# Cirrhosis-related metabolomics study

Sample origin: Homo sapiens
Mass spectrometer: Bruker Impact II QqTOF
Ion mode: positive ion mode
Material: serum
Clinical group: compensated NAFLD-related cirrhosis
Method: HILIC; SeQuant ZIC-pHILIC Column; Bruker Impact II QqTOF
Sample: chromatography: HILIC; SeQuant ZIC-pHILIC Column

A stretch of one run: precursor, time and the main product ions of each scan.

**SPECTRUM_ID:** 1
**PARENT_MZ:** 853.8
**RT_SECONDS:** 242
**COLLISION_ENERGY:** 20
mz|Rel. Int.
73.1|165
87.0|271
87.1|320
89.1|999
101.1|210
103.1|641
115.1|227
117.1|208
131.1|193
133.1|727
145.1|214
147.1|581
159.1|228
161.1|202
177.1|283
191.1|377
205.2|178
575.5|480
577.5|314
851.6|190
853.6|239

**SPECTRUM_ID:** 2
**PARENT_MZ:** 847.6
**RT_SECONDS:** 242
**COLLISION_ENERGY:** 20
mz|Rel. Int.
73.1|190
87.0|248
87.1|480
89.1|999
101.1|283
101.1|195
103.1|566
115.1|235
117.1|199
129.1|218
131.1|180
133.1|915
143.1|177
145.1|270
147.1|521
159.1|218
177.1|330
191.1|344
205.1|247
313.3|189
333.1|552
334.2|176
393.2|373
417.2|196
847.4|174
847.6|339
848.0|197

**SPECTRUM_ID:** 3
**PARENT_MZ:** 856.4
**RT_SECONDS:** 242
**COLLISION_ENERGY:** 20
mz|Rel. Int.
87.0|188
87.1|276
89.1|999
101.1|299
103.1|422
115.1|166
117.1|169
129.1|160
133.1|581
145.1|230
147.1|225
159.1|190
177.1|135
191.1|271
577.5|150
856.4|141

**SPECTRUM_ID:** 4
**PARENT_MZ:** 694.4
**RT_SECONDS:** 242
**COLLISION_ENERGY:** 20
mz|Rel. Int.
85.1|160
87.0|125
87.1|111
89.1|980
101.1|173
101.1|172
103.1|459
117.1|121
131.1|101
133.1|624
147.1|317
161.1|125
177.1|246
181.1|999
182.1|98
191.1|218
205.2|104
235.2|95
416.3|222
596.4|134

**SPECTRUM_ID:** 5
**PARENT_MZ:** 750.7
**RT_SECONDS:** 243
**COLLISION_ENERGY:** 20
mz|Rel. Int.
73.0|162
85.1|117
87.0|121
87.1|185
89.1|999
101.1|186
101.1|126
103.1|718
115.1|124
117.1|105
129.1|114
131.1|93
133.1|716
143.1|87
145.1|120
147.1|453
159.1|97
161.1|170
177.1|278
191.1|307
205.1|137
235.2|85
315.1|120
748.1|93
748.3|130
748.5|133
748.9|99

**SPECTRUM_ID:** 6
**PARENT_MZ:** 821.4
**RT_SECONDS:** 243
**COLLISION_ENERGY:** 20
mz|Rel. Int.
87.0|176
87.1|350
89.1|999
101.1|125
103.1|443
115.1|257
117.1|200
129.1|165
131.1|176
133.1|726
145.1|191
147.1|390
159.1|183
161.1|159
177.1|199
191.1|226
333.1|141
583.3|131
804.6|116
818.6|129
821.2|114
821.4|170
821.6|201

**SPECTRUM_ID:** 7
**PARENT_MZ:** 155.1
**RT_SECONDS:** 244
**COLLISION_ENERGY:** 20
mz|Rel. Int.
67.0|73
70.1|128
82.1|270
100.1|267
109.1|999
110.1|100
128.1|683
129.1|63

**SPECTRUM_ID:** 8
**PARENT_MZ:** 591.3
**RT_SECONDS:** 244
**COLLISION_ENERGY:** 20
mz|Rel. Int.
119.1|37
155.0|35
181.1|999
182.1|93
313.3|60
393.2|96
415.2|37

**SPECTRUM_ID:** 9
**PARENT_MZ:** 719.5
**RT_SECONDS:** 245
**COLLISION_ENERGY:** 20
mz|Rel. Int.
73.0|106
73.1|85
85.1|111
87.0|146
87.1|117
89.1|999
101.1|178
101.1|136
103.1|441
115.1|97
117.1|122
129.1|101
131.1|127
133.1|768
134.1|95
145.1|135
147.1|406
159.1|111
161.1|78
177.1|242
181.1|79
191.1|290
205.1|148
235.2|121
719.1|98
719.5|114

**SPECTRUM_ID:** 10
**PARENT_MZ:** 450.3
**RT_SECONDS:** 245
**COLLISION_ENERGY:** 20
mz|Rel. Int.
69.1|62
81.1|108
95.1|127
99.0|183
109.1|93
123.1|92
135.1|67
155.0|461
173.0|140
181.1|105
245.2|89
263.2|319
337.3|999
338.3|205
339.3|106
339.3|149
414.3|671
415.3|220
417.2|518
418.3|94
419.3|103
432.3|180
450.3|66

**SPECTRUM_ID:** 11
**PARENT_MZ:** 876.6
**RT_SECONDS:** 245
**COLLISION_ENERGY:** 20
mz|Rel. Int.
87.1|202
89.1|984
101.1|376
103.1|447
117.1|201
117.1|296
131.1|270
133.1|999
147.1|451
177.1|240
191.1|375
599.5|190
603.5|342
874.0|185
876.6|195

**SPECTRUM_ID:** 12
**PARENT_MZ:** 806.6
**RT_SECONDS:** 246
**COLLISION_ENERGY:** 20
mz|Rel. Int.
73.0|151
85.1|129
87.0|161
87.1|199
89.1|999
101.1|192
101.1|232
103.1|653
115.1|215
129.1|142
131.1|179
133.1|794
145.1|351
147.1|478
159.1|189
161.1|178
177.1|242
181.1|143
184.1|398
191.1|291
205.1|177
803.6|147
803.8|151
804.0|183
804.2|139
806.4|127
806.6|715
806.8|188

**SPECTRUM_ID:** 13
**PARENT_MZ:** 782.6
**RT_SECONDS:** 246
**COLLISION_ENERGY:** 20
mz|Rel. Int.
87.0|120
87.1|238
89.1|999
101.1|166
101.1|230
103.1|540
115.1|161
117.1|185
131.1|235
133.1|843
145.1|135
147.1|474
159.1|136
161.1|135
177.1|278
184.1|865
191.1|266
205.2|158
333.2|307
341.3|319
583.3|282
601.3|229
780.2|147
780.3|134
780.6|238
780.7|143
782.6|834
783.0|146

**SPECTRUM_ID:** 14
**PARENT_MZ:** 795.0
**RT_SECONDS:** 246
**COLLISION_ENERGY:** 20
mz|Rel. Int.
73.1|122
87.0|142
87.1|207
89.1|999
90.1|113
101.1|124
101.1|211
103.1|429
115.1|151
117.1|167
129.1|111
131.1|126
133.1|591
145.1|199
147.1|454
159.1|126
161.1|133
177.1|173
191.1|210
205.2|138
235.2|135
333.2|310
334.2|120
583.3|347
584.3|177
792.4|150
795.0|134
795.2|120

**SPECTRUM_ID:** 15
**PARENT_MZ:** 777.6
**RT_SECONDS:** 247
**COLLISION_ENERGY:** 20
mz|Rel. Int.
73.1|113
85.1|111
87.0|121
87.1|142
89.1|999
101.1|115
101.1|249
103.1|588
115.1|181
129.1|163
131.1|117
133.1|764
147.1|362
159.1|144
161.1|114
177.1|222
181.1|114
184.1|170
191.1|311
205.2|157
235.2|116
341.3|181
583.3|177
601.3|118
774.5|159
777.4|111
777.6|244
778.0|128

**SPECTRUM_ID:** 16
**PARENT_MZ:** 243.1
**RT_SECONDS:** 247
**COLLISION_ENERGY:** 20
mz|Rel. Int.
84.0|999
86.1|599
132.1|351

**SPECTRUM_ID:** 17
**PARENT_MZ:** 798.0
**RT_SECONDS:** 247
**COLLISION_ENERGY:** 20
mz|Rel. Int.
73.0|130
85.1|115
87.0|178
87.1|183
89.1|999
101.1|191
101.1|237
103.1|434
115.1|129
117.1|197
129.1|112
131.1|147
133.1|867
145.1|190
147.1|396
159.1|165
177.1|191
184.1|165
191.1|313
205.1|194
583.3|468
584.3|195
780.6|107
795.0|115
797.6|133
797.8|192
798.0|204
798.2|176

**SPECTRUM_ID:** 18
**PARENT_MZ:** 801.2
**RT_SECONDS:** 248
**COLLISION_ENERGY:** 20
mz|Rel. Int.
73.0|114
85.1|169
87.0|228
87.1|263
89.1|999
101.1|215
101.1|233
103.1|843
115.1|172
117.1|160
129.1|205
131.1|194
133.1|883
145.1|217
147.1|487
159.1|204
161.1|134
177.1|393
181.1|161
191.1|453
205.1|187
219.2|121
235.2|180
361.3|150
780.6|115
798.6|145
799.6|165
801.2|140

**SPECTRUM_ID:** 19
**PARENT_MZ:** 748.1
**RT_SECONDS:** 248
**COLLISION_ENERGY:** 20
mz|Rel. Int.
73.0|143
87.0|182
87.1|126
89.1|999
99.1|106
101.1|146
101.1|256
103.1|545
115.1|120
117.1|217
129.1|101
131.1|91
133.1|745
145.1|123
147.1|404
159.1|128
161.1|93
177.1|261
191.1|304
205.1|152
235.2|81
301.1|153
315.1|101
745.5|132
746.5|80
748.1|118
748.3|117
748.5|209

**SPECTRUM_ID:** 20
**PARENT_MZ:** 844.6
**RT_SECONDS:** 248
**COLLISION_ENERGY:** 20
mz|Rel. Int.
73.0|146
73.1|132
87.1|280
89.1|999
101.1|215
101.1|160
103.1|355
115.1|184
117.1|190
129.1|126
133.1|620
145.1|147
147.1|491
159.1|150
161.1|164
177.1|227
181.1|184
191.1|310
205.1|184
333.2|177
663.5|130
841.6|135
843.1|130
844.6|180

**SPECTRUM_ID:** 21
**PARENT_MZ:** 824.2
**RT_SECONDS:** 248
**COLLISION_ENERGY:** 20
mz|Rel. Int.
87.1|216
89.1|999
101.1|140
101.1|228
103.1|496
115.1|148
117.1|178
129.1|194
133.1|756
145.1|158
147.1|400
159.1|170
177.1|226
191.1|353
205.2|117
249.2|152
583.3|314
584.3|152
804.6|139
806.6|108
821.4|116
821.6|225
822.6|206
824.0|110
824.2|134
824.4|141

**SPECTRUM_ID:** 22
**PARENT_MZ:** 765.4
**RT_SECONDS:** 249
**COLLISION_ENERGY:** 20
mz|Rel. Int.
73.1|116
87.0|108
87.1|119
89.1|813
101.1|123
101.1|127
103.1|460
117.1|147
129.1|118
131.1|106
133.1|539
145.1|137
147.1|357
159.1|156
161.1|145
177.1|245
191.1|209
205.2|80
235.2|87
333.2|999
334.2|144
762.7|118
762.9|104
763.0|84
763.1|99
763.5|153
765.5|92
765.8|129

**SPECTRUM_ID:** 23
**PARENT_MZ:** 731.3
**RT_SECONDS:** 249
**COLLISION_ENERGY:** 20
mz|Rel. Int.
73.0|130
87.0|154
87.1|200
89.1|999
99.1|96
101.1|143
101.1|228
103.1|532
115.1|126
117.1|125
129.1|160
131.1|126
133.1|840
145.1|99
147.1|460
159.1|103
161.1|132
177.1|328
184.1|129
191.1|297
205.1|95
235.2|99
301.1|194
728.5|87
731.0|89

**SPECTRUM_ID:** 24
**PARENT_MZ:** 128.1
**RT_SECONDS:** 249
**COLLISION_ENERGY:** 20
mz|Rel. Int.
70.1|824
100.1|999

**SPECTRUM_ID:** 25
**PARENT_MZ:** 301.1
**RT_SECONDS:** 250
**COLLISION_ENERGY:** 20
mz|Rel. Int.
255.1|983
301.1|999

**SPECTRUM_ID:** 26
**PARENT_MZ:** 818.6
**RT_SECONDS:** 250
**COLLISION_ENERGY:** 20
mz|Rel. Int.
73.1|168
87.0|206
87.1|372
89.1|999
101.1|242
101.1|201
103.1|607
115.1|265
117.1|206
129.1|139
131.1|197
133.1|949
145.1|240
147.1|731
161.1|151
177.1|424
191.1|425
205.1|305
235.2|168
333.2|196
815.6|196
815.8|150
816.0|146
816.6|186
818.2|152
818.4|158
818.6|248
818.8|307

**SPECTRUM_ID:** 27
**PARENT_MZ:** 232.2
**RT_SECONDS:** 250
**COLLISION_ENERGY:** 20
mz|Rel. Int.
93.1|369
107.1|173
134.1|231
135.1|262
153.1|167
181.1|217
196.1|263
199.1|171
214.1|999

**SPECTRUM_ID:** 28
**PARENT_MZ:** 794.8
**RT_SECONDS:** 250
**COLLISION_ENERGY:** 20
mz|Rel. Int.
73.1|125
87.0|208
87.1|230
89.1|999
101.1|190
101.1|182
103.1|500
115.1|147
117.1|161
129.1|185
131.1|178
133.1|679
145.1|198
147.1|445
159.1|156
177.1|208
191.1|350
205.1|204
235.2|124
333.2|277
583.3|329
584.3|131
792.0|163
792.2|156
792.4|115
792.6|257
794.6|134
795.2|126

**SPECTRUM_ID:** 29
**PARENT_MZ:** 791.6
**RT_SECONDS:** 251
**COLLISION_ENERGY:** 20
mz|Rel. Int.
85.1|126
87.0|172
87.1|204
89.1|999
101.1|208
101.1|180
103.1|513
115.1|143
117.1|166
129.1|158
131.1|176
133.1|776
145.1|185
147.1|374
159.1|195
161.1|121
177.1|267
184.1|189
191.1|239
205.1|139
333.2|563
334.2|92
583.3|158
789.2|140
789.4|129
789.6|153
789.8|134
791.8|101

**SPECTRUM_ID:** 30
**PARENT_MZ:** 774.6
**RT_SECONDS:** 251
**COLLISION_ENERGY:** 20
mz|Rel. Int.
73.0|148
73.1|150
87.0|212
87.1|186
89.1|999
101.1|205
101.1|206
103.1|534
115.1|228
117.1|193
129.1|160
131.1|180
133.1|921
143.1|109
145.1|180
147.1|497
159.1|181
161.1|134
177.1|338
184.1|104
191.1|433
205.1|143
756.6|148
771.8|150
774.4|194
774.6|282
774.7|133
775.0|221
